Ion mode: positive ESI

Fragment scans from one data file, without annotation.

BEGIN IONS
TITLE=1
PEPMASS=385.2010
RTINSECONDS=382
92.0275 128
95.0858 159
98.9757 619
116.9860 374
134.9966 157
158.9968 992
177.0073 999
219.0180 753
273.1855 174
287.2011 143
END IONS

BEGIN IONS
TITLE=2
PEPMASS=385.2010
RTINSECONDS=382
92.0279 287
95.0856 126
98.9754 669
116.9859 356
134.9962 154
158.9963 910
177.0071 999
219.0172 616
273.1841 116
287.2003 123
353.6817 106
END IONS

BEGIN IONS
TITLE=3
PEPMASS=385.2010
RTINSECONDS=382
92.0269 240
98.9755 780
116.9857 329
158.9966 999
177.0070 895
219.0173 739
END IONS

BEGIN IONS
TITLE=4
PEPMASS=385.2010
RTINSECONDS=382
92.0260 416
98.9755 729
158.9966 732
177.0070 999
219.0179 631
END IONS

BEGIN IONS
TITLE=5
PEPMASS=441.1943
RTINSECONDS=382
408.2379 419
409.2410 100
441.1943 999
END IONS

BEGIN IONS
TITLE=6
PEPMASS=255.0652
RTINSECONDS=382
255.0652 999
END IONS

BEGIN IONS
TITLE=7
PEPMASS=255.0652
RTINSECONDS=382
194.9614 298
255.0646 999
END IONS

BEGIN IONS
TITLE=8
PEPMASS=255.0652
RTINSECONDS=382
148.9556 219
194.9611 250
255.0647 999
END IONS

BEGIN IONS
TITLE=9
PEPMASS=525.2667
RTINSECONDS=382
262.1149 217
271.1194 235
485.2746 999
486.2780 262
520.3116 232
525.2667 346
END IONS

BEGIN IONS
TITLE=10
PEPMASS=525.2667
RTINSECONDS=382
92.0280 498
525.2661 999
END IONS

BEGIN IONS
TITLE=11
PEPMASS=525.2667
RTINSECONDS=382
525.2646 999
END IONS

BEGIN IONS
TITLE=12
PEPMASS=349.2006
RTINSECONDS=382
349.2007 999
END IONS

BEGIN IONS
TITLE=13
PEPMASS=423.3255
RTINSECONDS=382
92.0284 999
423.3245 783
END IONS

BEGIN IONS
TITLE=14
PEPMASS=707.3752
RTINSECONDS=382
137.1325 211
177.0065 157
219.0180 240
227.1803 166
241.1956 206
273.1855 177
287.2004 351
425.3408 273
624.3794 470
624.8818 383
643.3528 271
661.3611 999
662.3621 231
703.3737 584
704.3748 224
END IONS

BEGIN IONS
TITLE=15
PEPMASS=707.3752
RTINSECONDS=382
137.1322 166
241.1948 162
261.1849 196
273.1851 180
287.1997 304
425.3412 190
624.3766 559
624.8801 475
661.3608 999
662.3559 165
703.3688 542
END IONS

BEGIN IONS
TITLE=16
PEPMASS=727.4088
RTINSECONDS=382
403.6947 643
404.6965 105
405.7148 82
422.1883 516
423.1888 104
423.3256 246
424.3286 76
441.3362 59
461.1961 145
469.3319 999
470.3354 339
487.3424 454
488.3460 153
649.3948 57
671.3766 60
707.3752 153
708.3773 54
727.4088 151
END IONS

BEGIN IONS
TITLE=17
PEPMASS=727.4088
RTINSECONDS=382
79.0216 999
423.3238 60
469.3319 92
END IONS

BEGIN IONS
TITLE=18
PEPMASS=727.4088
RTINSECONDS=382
79.0218 999
423.3261 70
469.3322 134
END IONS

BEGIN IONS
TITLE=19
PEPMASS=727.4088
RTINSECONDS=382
79.0217 999
92.0280 112
END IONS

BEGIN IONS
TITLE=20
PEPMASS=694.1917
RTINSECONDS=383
92.0295 999
579.1262 731
END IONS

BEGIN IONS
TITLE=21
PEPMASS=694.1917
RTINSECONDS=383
579.1286 999
END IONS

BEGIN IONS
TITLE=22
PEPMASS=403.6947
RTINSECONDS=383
92.0260 184
95.0857 140
98.9756 349
116.9856 160
176.9890 938
194.9997 999
237.0100 736
END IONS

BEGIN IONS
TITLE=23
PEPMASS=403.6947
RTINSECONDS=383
92.0273 333
98.9755 234
176.9894 897
194.9998 812
237.0098 999
END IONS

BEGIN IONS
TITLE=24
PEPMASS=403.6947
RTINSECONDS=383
92.0282 521
176.9894 830
194.9997 999
237.0101 881
END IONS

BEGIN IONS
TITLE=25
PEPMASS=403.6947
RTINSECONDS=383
92.0274 999
195.0007 848
END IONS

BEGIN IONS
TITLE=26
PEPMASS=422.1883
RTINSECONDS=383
400.1936 55
403.6947 999
404.6965 164
405.7148 128
411.6811 58
414.7003 75
422.1883 802
END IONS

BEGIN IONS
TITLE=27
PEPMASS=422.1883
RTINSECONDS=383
98.9756 439
176.9892 926
195.0003 999
237.0092 511
255.0023 530
END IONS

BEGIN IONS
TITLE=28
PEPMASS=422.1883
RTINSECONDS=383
92.0287 456
176.9894 874
194.9994 999
237.0106 615
255.0028 478
END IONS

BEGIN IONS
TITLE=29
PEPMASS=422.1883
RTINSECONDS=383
92.0295 759
176.9896 848
195.0000 999
237.0104 809
END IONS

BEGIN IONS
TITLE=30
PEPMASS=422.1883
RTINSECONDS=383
92.0280 999
176.9895 441
195.0009 450
END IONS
